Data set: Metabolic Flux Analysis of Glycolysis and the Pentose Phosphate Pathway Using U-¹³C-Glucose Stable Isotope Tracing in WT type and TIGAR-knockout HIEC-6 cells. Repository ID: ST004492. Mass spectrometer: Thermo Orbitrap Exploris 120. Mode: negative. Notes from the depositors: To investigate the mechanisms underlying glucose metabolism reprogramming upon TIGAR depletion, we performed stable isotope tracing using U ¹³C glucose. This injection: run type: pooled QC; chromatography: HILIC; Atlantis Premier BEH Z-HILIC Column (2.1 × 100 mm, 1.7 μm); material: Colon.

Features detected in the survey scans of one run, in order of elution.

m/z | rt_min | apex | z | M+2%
155.0323 | 4.10 | 1.0e5 | - | -
160.0375 | 4.11 | 2.5e5 | - | -
223.0427 | 4.11 | 1.4e5 | - | -
304.6629 | 4.11 | 8.6e4 | - | -
304.9802 | 4.11 | 1.1e5 | - | -
222.9931 | 4.11 | 1.0e5 | - | -
233.9920 | 4.11 | 9.1e4 | - | -
176.0096 | 4.11 | 8.5e4 | - | -
156.0280 | 4.12 | 1.7e5 | - | -
190.9998 | 4.12 | 1.1e5 | - | -
293.0294 | 4.12 | 1.1e5 | - | -
398.9965 | 4.12 | 7.2e4 | - | -
201.0515 | 4.12 | 5.9e4 | - | -
304.9868 | 4.13 | 1.9e5 | - | -
386.9745 | 4.13 | 1.2e5 | - | -
294.0271 | 4.13 | 1.1e5 | - | -
246.9809 | 4.13 | 5.7e4 | - | -
188.9842 | 4.14 | 7.5e4 | - | -
223.0386 | 4.15 | 2.3e5 | - | -
390.0335 | 4.15 | 2.0e5 | - | -
223.2464 | 4.15 | 7.8e4 | - | -
363.9853 | 4.15 | 5.9e4 | - | -
397.9976 | 4.16 | 1.1e5 | - | -
202.0737 | 4.16 | 7.6e4 | - | -
315.9952 | 4.16 | 7.1e4 | - | -
223.1043 | 4.17 | 6.4e4 | - | -
212.0908 | 4.19 | 4.6e4 | - | -
288.0079 | 4.19 | 8.3e4 | - | -
304.6635 | 4.19 | 6.3e4 | - | -
222.7954 | 4.19 | 5.4e4 | - | -
160.0375 | 4.20 | 2.1e5 | - | -
305.1553 | 4.21 | 4.9e4 | - | -
345.0157 | 4.22 | 1.6e5 | - | -
249.0529 | 4.23 | 2.3e5 | - | -
272.0184 | 4.23 | 1.9e5 | - | -
315.9952 | 4.23 | 3.7e4 | - | -
223.1045 | 4.24 | 4.9e4 | - | -
238.8360 | 4.24 | 4.1e4 | - | -
337.2361 | 4.25 | 3.0e4 | - | -
190.9998 | 4.25 | 2.4e4 | - | -
